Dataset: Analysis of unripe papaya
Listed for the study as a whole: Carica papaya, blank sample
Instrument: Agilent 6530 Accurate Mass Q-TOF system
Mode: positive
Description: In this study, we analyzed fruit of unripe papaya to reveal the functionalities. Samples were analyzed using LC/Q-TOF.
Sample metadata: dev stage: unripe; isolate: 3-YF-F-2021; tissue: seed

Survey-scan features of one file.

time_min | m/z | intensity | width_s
42.63 | 298.940 | 1.3e3 | 4
42.64 | 382.926 | 1.1e3 | 12
42.65 | 268.947 | 1.5e3 | 11
42.65 | 128.023 | 3.0e3 | 19
42.65 | 243.000 | 1.4e3 | 12
42.66 | 66.019 | 2.0e3 | 23
42.66 | 170.048 | 1.8e3 | 15
42.67 | 298.938 | 1.6e3 | 3
42.67 | 297.943 | 1.4e3 | 9
42.67 | 339.966 | 1.2e3 | 10
42.68 | 153.032 | 3.2e3 | 18
42.68 | 257.938 | 1.6e3 | 9
42.68 | 242.000 | 1.3e3 | 9
42.70 | 169.051 | 2.2e3 | 14
42.71 | 266.015 | 1.4e3 | 13
42.71 | 268.944 | 1.5e3 | 2
42.72 | 241.002 | 3.5e3 | 16
42.72 | 298.942 | 1.4e3 | 4
42.73 | 185.068 | 1.9e3 | 1
42.74 | 129.022 | 2.3e3 | 24
42.74 | 68.982 | 1.9e3 | 21
42.76 | 185.064 | 1.9e3 | 10
42.76 | 169.050 | 1.7e3 | 10
42.76 | 145.954 | 1.1e3 | 22
42.77 | 268.944 | 1.1e3 | 3
42.80 | 184.976 | 2.2e3 | 7
42.82 | 257.940 | 1.6e3 | 9
42.82 | 240.997 | 2.4e3 | 7
42.83 | 312.919 | 1.9e3 | 24
42.83 | 170.048 | 1.3e3 | 11
42.83 | 171.147 | 1.3e3 | 15
42.86 | 256.979 | 1.9e3 | 15
42.87 | 200.937 | 1.5e3 | 13
42.87 | 184.024 | 1.2e3 | 7
42.89 | 99.969 | 2.0e3 | 31
42.90 | 255.941 | 1.3e3 | 5
42.90 | 199.940 | 1.3e3 | 9
42.91 | 185.066 | 1.3e3 | 2
42.93 | 129.021 | 1.9e3 | 12
42.93 | 143.958 | 2.5e3 | 33
